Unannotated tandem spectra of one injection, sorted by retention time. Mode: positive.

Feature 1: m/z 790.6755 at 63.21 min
[183.9903, 100] / [184.9684, 25] / [185.9918, 8] / [605.5582, 36] / [606.5344, 1] / [649.5840, 14] / [692.7090, 1] / [727.7325, 2] / [730.7679, 2] / [731.6890, 3] / [745.7831, 3] / [747.4862, 11] / [771.7646, 3] / [772.7266, 14] / [773.5632, 2]

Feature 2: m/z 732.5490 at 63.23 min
[183.9742, 100] / [261.2133, 2] / [313.2014, 3] / [341.3942, 2] / [364.2084, 43] / [365.2243, 3] / [366.3949, 1] / [367.3790, 1] / [369.3140, 14] / [392.2738, 10] / [393.3248, 3] / [394.2986, 3] / [407.3177, 6] / [409.4240, 1] / [419.7014, 1] / [420.3168, 17] / [433.3671, 8] / [435.3158, 27] / [437.3999, 11] / [496.3720, 1] / [591.6765, 24] / [599.5328, 34] / [603.6588, 1] / [627.5438, 9] / [669.7373, 1] / [672.6364, 2] / [697.6360, 7] / [713.6815, 3] / [714.6539, 16] / [715.6368, 89] / [716.6981, 1]

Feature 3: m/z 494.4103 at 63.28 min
[431.3952, 2] / [434.3629, 1] / [439.1749, 21] / [447.3578, 1] / [448.3845, 19] / [449.3218, 100] / [450.1620, 2] / [476.4076, 7] / [477.3041, 2]

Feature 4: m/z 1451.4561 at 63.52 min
[548.5972, 15] / [601.6929, 26] / [743.8987, 54] / [850.1509, 85] / [851.5713, 48] / [852.5923, 77] / [908.6964, 50] / [949.2273, 84] / [964.1956, 37] / [1061.6195, 35] / [1180.9542, 29] / [1190.2699, 100] / [1195.8468, 74] / [1306.3787, 18] / [1322.9750, 37] / [1335.8749, 15] / [1434.1289, 44] / [1435.0914, 24] / [1437.1372, 21]

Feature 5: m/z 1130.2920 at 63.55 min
[249.0383, 4] / [250.1503, 4] / [251.0353, 10] / [266.9793, 31] / [268.0381, 10] / [281.0651, 23] / [282.1120, 7] / [285.0418, 4] / [325.1256, 14] / [326.9918, 10] / [341.1008, 62] / [342.0659, 35] / [355.1824, 100] / [356.0852, 40] / [371.1714, 91] / [372.1836, 62] / [415.0582, 4] / [416.0998, 5] / [429.0884, 50] / [430.1981, 44] / [445.1757, 83] / [446.1815, 53] / [503.2225, 11] / [504.2494, 22] / [519.1887, 19] / [520.2352, 16] / [594.2064, 4] / [810.7554, 8] / [835.8043, 6] / [838.4362, 5] / [1059.3198, 4] / [1071.1881, 7] / [1073.2518, 5] / [1085.4733, 13] / [1113.1162, 14] / [1114.0818, 6]

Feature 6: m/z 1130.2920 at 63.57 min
[250.9205, 14] / [266.9801, 35] / [269.0109, 3] / [280.9602, 28] / [297.1015, 3] / [324.9913, 20] / [327.0286, 6] / [340.9820, 57] / [355.0205, 95] / [371.1177, 100] / [373.4326, 3] / [415.0479, 4] / [429.0588, 62] / [445.0571, 97] / [447.0700, 3] / [503.1252, 23] / [519.2329, 19] / [593.2617, 4] / [741.0747, 3] / [742.3652, 3] / [835.7122, 4] / [836.7380, 4] / [885.9521, 3] / [972.5609, 4] / [973.5842, 3] / [1028.6008, 25] / [1029.5974, 16] / [1043.3566, 2] / [1067.1923, 4] / [1070.2869, 7] / [1070.9733, 3] / [1084.6685, 13] / [1085.7892, 8] / [1097.7847, 3] / [1111.9342, 20] / [1112.8562, 6]

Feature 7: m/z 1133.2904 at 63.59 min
[250.8511, 28] / [267.0030, 29] / [268.0031, 16] / [268.9129, 16] / [280.9942, 28] / [281.9905, 12] / [325.9771, 11] / [326.9738, 14] / [328.0169, 12] / [341.0452, 54] / [342.0227, 34] / [342.9759, 22] / [344.0040, 11] / [355.1125, 67] / [356.1515, 43] / [357.0322, 39] / [357.9916, 24] / [371.0188, 100] / [372.0939, 60] / [373.0326, 60] / [374.1323, 24] / [429.1797, 36] / [430.1439, 32] / [431.0859, 16] / [432.0450, 17] / [445.1581, 84] / [446.1572, 36] / [447.1295, 61] / [504.1691, 13] / [506.1562, 12] / [519.4773, 12] / [521.1099, 17] / [522.1647, 12] / [1070.2317, 12] / [1115.0616, 21] / [1116.2205, 15]

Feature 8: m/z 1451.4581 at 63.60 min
[751.6328, 7] / [802.6973, 13] / [851.4835, 19] / [856.6763, 36] / [873.5802, 42] / [874.8307, 100] / [1015.8722, 25] / [1016.6815, 49] / [1184.7744, 14] / [1329.4703, 27] / [1335.6119, 37] / [1340.6211, 24] / [1366.3617, 61] / [1390.0435, 36] / [1391.6066, 31]

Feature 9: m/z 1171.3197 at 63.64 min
[472.3941, 11] / [601.2300, 8] / [657.5764, 11] / [756.7988, 10] / [765.7869, 9] / [779.7734, 8] / [801.0747, 15] / [810.8145, 21] / [811.8378, 9] / [835.7946, 22] / [836.8213, 37] / [837.8911, 10] / [838.8696, 11] / [906.0170, 8] / [911.9872, 9] / [915.6946, 9] / [992.9564, 8] / [1021.5956, 12] / [1026.5389, 10] / [1027.1416, 9] / [1040.4094, 15] / [1041.1199, 9] / [1047.0796, 11] / [1049.5797, 14] / [1067.1854, 15] / [1077.1716, 11] / [1096.1714, 16] / [1099.3505, 10] / [1109.9635, 12] / [1111.8938, 26] / [1112.8169, 21] / [1125.9406, 17] / [1126.8477, 100] / [1127.7954, 16] / [1153.9414, 59] / [1155.0052, 43]

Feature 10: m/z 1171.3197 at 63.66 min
[547.4594, 3] / [587.4789, 2] / [592.4552, 2] / [728.5783, 2] / [750.4275, 2] / [811.4904, 2] / [833.7131, 2] / [835.7529, 4] / [836.7783, 8] / [837.8521, 3] / [896.6871, 2] / [902.8431, 2] / [919.6929, 2] / [938.7542, 2] / [943.7488, 2] / [986.3351, 2] / [994.7441, 3] / [1024.1906, 2] / [1025.7452, 2] / [1027.9141, 2] / [1039.7789, 2] / [1074.3652, 2] / [1083.0616, 3] / [1084.1887, 2] / [1085.9417, 2] / [1086.7966, 2] / [1111.3634, 5] / [1112.1541, 5] / [1113.0507, 3] / [1124.9504, 9] / [1125.8907, 100] / [1126.9084, 26] / [1135.1608, 2] / [1136.0555, 6] / [1153.1249, 15] / [1154.2134, 8]

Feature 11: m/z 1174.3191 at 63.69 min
[429.3444, 26] / [506.3591, 27] / [595.7104, 24] / [641.6300, 23] / [781.7468, 31] / [795.9514, 24] / [810.8729, 20] / [813.7891, 22] / [835.8167, 29] / [839.5034, 27] / [877.9247, 24] / [902.1960, 20] / [912.9784, 23] / [925.1433, 21] / [953.8988, 29] / [1032.8817, 21] / [1039.6766, 26] / [1063.9938, 26] / [1074.9995, 23] / [1089.9117, 37] / [1093.1364, 36] / [1096.8779, 33] / [1098.7410, 23] / [1101.2382, 25] / [1111.1302, 27] / [1114.0443, 65] / [1115.0614, 27] / [1116.5896, 29] / [1122.1741, 22] / [1130.9095, 30] / [1138.3993, 32] / [1139.1581, 20] / [1141.8336, 39] / [1155.0232, 21] / [1156.1738, 100] / [1157.4508, 52]

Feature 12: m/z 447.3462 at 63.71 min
[85.1178, 17] / [99.0476, 16] / [141.0483, 69] / [141.8357, 1] / [148.9595, 5] / [289.0774, 100] / [307.1678, 31] / [431.0975, 3]

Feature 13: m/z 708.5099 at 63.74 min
[184.0731, 9] / [185.0766, 3] / [439.2026, 3] / [455.2256, 2] / [495.2651, 63] / [551.3273, 100] / [581.3652, 2] / [582.3654, 2] / [607.3901, 70] / [663.4520, 15] / [708.5122, 3]

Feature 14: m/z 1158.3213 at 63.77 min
[321.3105, 17] / [355.1102, 41] / [429.0898, 31] / [446.0733, 17] / [532.4841, 30] / [751.6276, 28] / [810.7659, 32] / [811.7291, 26] / [835.6715, 35] / [836.6389, 23] / [837.8784, 17] / [844.0536, 17] / [960.1122, 20] / [996.8486, 61] / [997.8728, 30] / [1027.8359, 20] / [1028.9027, 17] / [1029.7175, 24] / [1071.2505, 37] / [1078.1910, 23] / [1085.1027, 18] / [1095.9407, 24] / [1098.0968, 15] / [1099.0394, 53] / [1100.0660, 20] / [1100.9747, 19] / [1101.8706, 21] / [1112.7593, 20] / [1113.8851, 38] / [1122.7722, 18] / [1123.9607, 20] / [1128.8584, 42] / [1129.7922, 17] / [1140.1215, 18] / [1141.1552, 100] / [1142.1117, 38]

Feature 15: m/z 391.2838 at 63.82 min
[113.1013, 38] / [148.9754, 100] / [167.0132, 19] / [233.1586, 2] / [261.0224, 20] / [279.1437, 100] / [279.9705, 3] / [289.1729, 1] / [293.3137, 1] / [331.3204, 2] / [333.3316, 1] / [346.2582, 2] / [355.3129, 1] / [373.3053, 12]

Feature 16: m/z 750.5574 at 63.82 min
[146.9817, 3] / [184.0732, 16] / [185.0769, 4] / [186.0778, 1] / [327.0779, 3] / [387.2886, 1] / [453.2187, 16] / [579.3596, 51] / [626.5836, 19] / [705.5003, 100]

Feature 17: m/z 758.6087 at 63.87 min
[184.0074, 38] / [266.2601, 1] / [281.0355, 9] / [294.2431, 2] / [339.2549, 8] / [341.0644, 2] / [355.1552, 2] / [364.2548, 46] / [367.3122, 26] / [369.3361, 5] / [390.2982, 20] / [391.2875, 1] / [392.2962, 100] / [393.1459, 3] / [395.3391, 20] / [409.2693, 1] / [412.4460, 1] / [420.3306, 37] / [421.2902, 2] / [429.0782, 6] / [446.4320, 3] / [503.0014, 11] / [504.0468, 1] / [575.5951, 2] / [617.6261, 13] / [698.5897, 6] / [699.5564, 14] / [722.6470, 1] / [739.9910, 4] / [740.7046, 37] / [741.6929, 6]

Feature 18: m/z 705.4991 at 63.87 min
[184.0732, 5] / [327.0783, 33] / [453.2190, 77] / [579.3597, 100] / [705.5005, 67]

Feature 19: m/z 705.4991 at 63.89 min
[327.0542, 1] / [453.2060, 10] / [579.3707, 100] / [580.0985, 5] / [705.5063, 16]

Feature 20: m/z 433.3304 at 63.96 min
[85.0662, 28] / [99.0667, 16] / [127.0780, 51] / [141.0936, 59] / [148.9471, 15] / [167.0184, 2] / [208.9455, 4] / [210.8981, 7] / [217.1128, 2] / [239.1013, 1] / [275.0650, 100] / [286.7822, 2] / [289.1353, 82] / [290.1030, 2] / [293.1477, 24] / [303.3187, 1] / [307.1321, 22] / [318.9702, 8] / [320.9236, 51] / [322.0112, 4] / [322.9527, 43] / [323.9955, 2] / [330.3170, 2] / [335.3081, 1] / [343.0306, 1] / [345.0525, 2] / [359.2566, 2] / [370.2044, 4] / [373.2507, 2] / [375.2869, 2] / [377.3113, 2] / [387.4221, 3] / [388.2268, 2] / [415.3513, 20] / [416.3344, 3] / [424.8855, 2]

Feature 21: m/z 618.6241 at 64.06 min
[95.0857, 1] / [250.2529, 5] / [252.2685, 13] / [264.2686, 100] / [282.2791, 22] / [354.3729, 3] / [600.6082, 2] / [618.6193, 2]

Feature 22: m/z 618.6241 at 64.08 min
[250.2216, 4] / [252.2614, 2] / [264.2191, 72] / [264.8694, 4] / [282.2501, 7] / [354.4098, 5] / [588.6797, 16] / [600.6336, 100] / [601.5876, 2]

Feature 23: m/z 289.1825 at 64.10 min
[88.1092, 9] / [99.0903, 3] / [106.1011, 41] / [109.1349, 3] / [133.1450, 5] / [139.0669, 4] / [147.1882, 4] / [149.1208, 4] / [151.1498, 6] / [163.1489, 4] / [165.1102, 5] / [170.1303, 5] / [175.1536, 3] / [177.1213, 9] / [179.1901, 4] / [182.0107, 3] / [189.1052, 4] / [191.2231, 5] / [193.2495, 4] / [195.2234, 4] / [205.1528, 6] / [207.0916, 6] / [217.1989, 4] / [219.2104, 11] / [227.2640, 8] / [229.0345, 44] / [230.2580, 3] / [231.1277, 3] / [233.2556, 6] / [234.1560, 3] / [243.1006, 14] / [244.2960, 4] / [247.1716, 10] / [261.2183, 17] / [271.1977, 100] / [272.2215, 35]

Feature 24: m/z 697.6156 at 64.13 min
[104.9036, 5] / [110.9292, 5] / [116.9663, 6] / [146.9818, 70] / [181.8289, 4] / [199.0357, 4] / [215.7755, 4] / [239.2371, 7] / [311.2942, 100] / [312.2976, 81] / [353.8796, 5] / [474.3640, 4] / [506.7601, 5] / [534.5928, 4] / [549.4313, 4] / [551.5013, 24] / [573.4880, 15] / [577.5150, 21] / [599.4938, 12] / [622.4122, 5]

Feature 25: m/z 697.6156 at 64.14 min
[251.1943, 4] / [311.2694, 45] / [312.2663, 47] / [386.4249, 4] / [407.3850, 7] / [409.2934, 6] / [411.4017, 10] / [415.2717, 4] / [424.5101, 4] / [451.2764, 4] / [493.2683, 4] / [516.5938, 4] / [534.5125, 4] / [544.1063, 3] / [551.5909, 14] / [565.3756, 5] / [573.5326, 100] / [574.4739, 7] / [577.5354, 17] / [581.4684, 4] / [593.5654, 7] / [599.6488, 74] / [600.5711, 5] / [609.6505, 4] / [621.5273, 5] / [623.4727, 9] / [634.6082, 12] / [637.4968, 16] / [638.4879, 6] / [639.5167, 7] / [640.5775, 5] / [641.5577, 4] / [652.5824, 16] / [654.4954, 4] / [679.5345, 61] / [680.5250, 14]

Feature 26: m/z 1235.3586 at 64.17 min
[325.0681, 12] / [603.5415, 5] / [725.8942, 18] / [794.7958, 31] / [800.7358, 15] / [834.7262, 22] / [836.9622, 9] / [904.8743, 15] / [973.8579, 12] / [1104.0685, 14] / [1118.0685, 20] / [1120.4723, 53] / [1178.2264, 29] / [1179.9014, 18] / [1187.3763, 67] / [1191.0747, 28] / [1201.5652, 100] / [1204.8993, 12] / [1218.6711, 60]

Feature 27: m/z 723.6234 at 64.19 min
[186.0450, 7] / [360.2588, 10] / [363.1750, 16] / [364.4150, 9] / [365.2769, 16] / [403.7273, 10] / [435.4350, 10] / [445.2642, 10] / [459.1867, 7] / [491.4481, 7] / [582.4620, 15] / [599.4774, 100] / [603.5846, 8] / [608.7837, 36] / [625.5922, 36] / [635.5177, 13] / [639.5981, 17] / [642.4294, 11] / [647.5109, 7] / [648.8236, 15] / [649.5732, 16] / [660.7841, 19] / [663.5720, 31] / [664.5389, 23] / [665.5219, 9] / [667.6378, 23] / [677.9320, 9] / [678.7112, 16] / [680.5439, 8] / [681.5930, 19] / [688.9572, 7] / [691.5944, 40] / [694.1266, 14] / [705.0593, 23] / [705.6772, 49] / [706.6425, 19]

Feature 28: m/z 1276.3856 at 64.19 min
[281.0432, 32] / [341.1780, 33] / [355.0529, 37] / [599.5339, 27] / [600.6013, 27] / [633.6764, 30] / [643.6018, 40] / [668.7368, 45] / [719.8434, 35] / [800.6951, 29] / [836.4324, 18] / [839.0073, 16] / [863.8497, 16] / [872.8365, 47] / [884.0469, 40] / [892.6449, 38] / [917.3666, 35] / [971.0713, 6] / [972.8983, 27] / [993.8668, 54] / [1021.0039, 53] / [1027.2438, 50] / [1047.9669, 50] / [1053.7351, 24] / [1114.2290, 23] / [1188.8051, 36] / [1217.2882, 100] / [1219.0490, 38] / [1221.8632, 15] / [1233.5618, 37]

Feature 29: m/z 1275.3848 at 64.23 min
[440.2220, 24] / [470.2349, 30] / [489.4594, 25] / [500.4418, 49] / [604.6921, 34] / [606.6293, 32] / [619.2234, 26] / [655.6461, 44] / [658.5413, 27] / [674.5906, 26] / [675.5569, 28] / [750.7208, 43] / [766.5883, 31] / [854.2416, 44] / [894.0590, 44] / [897.9287, 25] / [922.0203, 37] / [980.2932, 28] / [994.0089, 44] / [1020.0822, 72] / [1051.0845, 50] / [1076.1965, 39] / [1083.2335, 57] / [1111.1583, 30] / [1127.1146, 26] / [1134.9178, 40] / [1158.2134, 29] / [1187.8317, 25] / [1194.4720, 33] / [1211.0477, 23] / [1215.0574, 100] / [1233.0817, 68] / [1239.8527, 29] / [1255.2764, 37] / [1257.1198, 38] / [1258.1132, 43]

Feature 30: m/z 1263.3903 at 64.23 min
[280.9597, 22] / [285.2185, 20] / [341.8634, 58] / [355.1446, 54] / [356.0574, 27] / [357.0051, 15] / [371.0526, 17] / [429.2063, 82] / [431.2049, 89] / [489.1201, 20] / [503.1862, 72] / [504.3484, 20] / [505.2684, 13] / [520.1097, 57] / [521.3112, 16] / [614.6350, 28] / [640.6229, 24] / [654.5712, 15] / [703.2358, 16] / [757.8401, 29] / [790.3983, 19] / [831.3929, 28] / [843.6990, 31] / [890.9977, 30] / [973.9386, 18] / [1074.1710, 28] / [1146.0360, 47] / [1162.1743, 36] / [1171.4042, 41] / [1186.6123, 18] / [1187.4539, 14] / [1201.5294, 35] / [1204.2128, 30] / [1206.1262, 24] / [1214.4131, 30] / [1245.9807, 100]

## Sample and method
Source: Mus musculus
Mass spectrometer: LTQ Orbitrap Velos Pro
Preparation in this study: Lung homogenized in ammonium bicarbonate; MPLEx chloroform/methanol extraction, lipid (organic) phase analysed by LC-MS/MS on LTQ Orbitrap Velos Pro, positive mode.
Time: 1 days
Material: lung
Method: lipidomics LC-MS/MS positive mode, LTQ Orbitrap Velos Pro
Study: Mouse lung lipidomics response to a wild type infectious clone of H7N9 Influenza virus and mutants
